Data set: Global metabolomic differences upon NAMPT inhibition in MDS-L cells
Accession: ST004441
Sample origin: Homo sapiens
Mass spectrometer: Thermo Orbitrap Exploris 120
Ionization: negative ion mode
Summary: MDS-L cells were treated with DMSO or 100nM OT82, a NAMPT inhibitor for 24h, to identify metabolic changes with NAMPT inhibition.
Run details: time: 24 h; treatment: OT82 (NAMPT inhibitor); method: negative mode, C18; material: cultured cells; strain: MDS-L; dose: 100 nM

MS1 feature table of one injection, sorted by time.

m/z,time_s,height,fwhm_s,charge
285.083,160,3.3e4,10,-
121.039,160,2.8e4,2,-
185.155,160,2.8e4,6,-
422.328,160,1.1e5,14,-
130.931,160,4.0e4,14,-
315.109,160,3.6e4,7,-
138.020,160,2.7e4,3,-
445.248,160,2.5e4,3,-
161.914,160,3.2e5,5,-
143.991,160,1.8e5,31,-
333.156,160,3.4e4,4,-
614.563,161,6.3e4,5,-
140.986,161,5.9e4,5,-
329.161,161,4.9e4,4,-
153.869,161,3.5e4,4,-
501.435,161,3.1e4,2,-
79.030,161,2.8e4,2,-
155.035,161,3.4e4,10,-
83.050,161,4.2e4,10,-
679.547,161,4.0e4,2,-
129.976,161,3.2e4,3,-
200.002,161,3.0e4,3,-
309.205,162,2.4e5,2,1
633.528,162,1.2e5,1,1
158.082,162,3.1e4,2,-
701.594,162,2.5e5,8,1
323.190,162,1.4e5,2,-
635.474,162,1.0e5,2,1
835.534,162,5.0e4,12,-
156.997,162,4.2e4,6,-
96.009,162,3.9e4,13,-
249.078,162,3.6e4,2,-
249.153,162,2.6e4,3,-
118.933,162,3.7e5,27,-
331.140,162,5.3e4,20,-
761.560,162,3.8e4,3,-
429.108,162,1.5e5,2,1
479.356,162,4.9e4,4,-
239.093,162,4.3e4,14,-
213.186,162,4.1e4,2,-
